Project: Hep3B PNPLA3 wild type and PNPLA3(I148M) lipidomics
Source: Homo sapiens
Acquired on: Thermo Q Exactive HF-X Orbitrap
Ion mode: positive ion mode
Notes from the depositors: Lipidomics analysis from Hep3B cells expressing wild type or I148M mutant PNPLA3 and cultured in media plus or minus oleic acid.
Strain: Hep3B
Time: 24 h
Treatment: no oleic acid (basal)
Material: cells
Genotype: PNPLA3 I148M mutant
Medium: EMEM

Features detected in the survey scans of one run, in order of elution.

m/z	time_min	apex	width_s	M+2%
616.604	16.12	3.0e6	6	11
615.580	16.12	1.5e6	7	-
678.650	16.12	1.0e6	5	-
838.630	16.14	2.1e6	23	-
893.682	16.15	1.6e6	20	-
832.664	16.15	1.2e6	7	27
794.605	16.15	8.4e5	7	-
793.676	16.15	6.6e5	9	-
1174.779	16.17	8.5e5	6	22
721.578	16.17	5.3e5	7	-
648.628	16.17	4.9e5	11	-
810.684	16.18	1.6e6	4	29
716.621	16.18	6.8e5	7	-
792.674	16.18	6.0e5	8	-
230.124	16.18	5.0e5	308	-
695.558	16.20	2.3e6	5	-
1184.800	16.20	1.2e6	5	24
708.609	16.20	8.8e5	196	-
690.603	16.21	2.1e6	5	19
1179.846	16.21	1.3e6	6	35
850.630	16.21	1.3e6	6	-
711.532	16.21	7.7e5	5	-
669.543	16.24	2.5e6	5	11
664.587	16.24	1.7e6	5	-
685.517	16.24	8.2e5	5	-
341.305	16.24	5.1e5	8	-
771.610	16.28	5.2e5	13	-
794.642	16.28	4.9e5	30	-
729.660	16.30	2.6e6	295	-
766.656	16.30	7.4e5	11	23
824.697	16.30	4.8e5	7	-
608.598	16.31	1.6e6	6	-
707.491	16.31	7.3e5	74	-
980.278	16.33	6.6e6	6	94
630.579	16.33	1.7e6	7	-
590.587	16.33	1.5e6	8	-
1007.289	16.33	1.0e6	5	77
896.637	16.33	5.7e5	16	-
740.639	16.33	5.0e5	12	-
800.616	16.36	2.4e6	8	-
990.744	16.37	8.3e5	7	23
572.577	16.37	4.8e5	6	-
716.618	16.39	1.6e6	5	-
721.574	16.39	1.2e6	5	-
939.848	16.40	3.3e6	8	25
956.875	16.42	6.9e5	7	29
852.644	16.42	5.3e5	7	-
1268.096	16.43	3.2e6	11	-
367.320	16.43	2.9e6	7	-
974.751	16.43	7.9e5	6	-
919.879	16.43	5.7e5	8	-
1177.829	16.43	5.6e5	7	-
1158.785	16.45	5.8e6	6	26
632.634	16.45	2.6e6	6	12
1118.792	16.45	2.3e6	6	33
1294.111	16.45	1.9e6	5	40
866.663	16.45	1.6e6	19	-
868.677	16.45	1.4e6	23	18
650.643	16.45	8.1e5	5	-
1321.129	16.45	5.1e5	4	-
687.533	16.47	2.2e6	5	-
832.621	16.47	1.6e6	6	-
631.565	16.47	1.6e6	6	-
1269.100	16.48	2.3e6	11	18
648.628	16.48	7.6e5	5	-
815.637	16.48	6.0e5	13	-
630.618	16.49	5.5e5	5	-
798.681	16.51	5.9e6	5	12
780.671	16.51	1.6e6	6	-
684.612	16.51	1.5e6	149	-
820.662	16.51	1.1e6	6	-
1232.039	16.51	9.1e5	4	50
1253.132	16.51	5.1e5	4	-
635.501	16.52	5.6e6	5	14
634.613	16.52	4.9e6	5	14
605.550	16.52	4.5e6	6	8
339.289	16.52	4.1e6	6	-
616.603	16.52	3.4e6	5	22
790.687	16.52	2.9e6	14	-
1211.110	16.52	2.7e6	4	30
830.708	16.52	2.0e6	5	-
1237.125	16.52	1.6e6	4	41
656.595	16.52	1.3e6	7	-
678.603	16.52	1.0e6	4	-
854.707	16.52	9.6e5	5	-
597.545	16.52	5.9e5	4	-
703.654	16.52	5.9e5	201	-
1242.081	16.54	5.6e6	6	38
661.517	16.54	3.2e6	13	15
965.864	16.54	6.7e5	9	-
1258.056	16.54	5.6e5	5	-
826.631	16.60	1.6e6	7	13
758.606	16.62	1.4e6	8	-
695.558	16.63	5.2e5	5	-
690.603	16.63	4.9e5	5	-
580.603	16.65	3.3e6	6	9
602.585	16.65	7.0e5	6	-
850.630	16.67	1.0e6	5	-
684.651	16.67	6.3e5	5	-
686.585	16.69	2.7e6	5	16
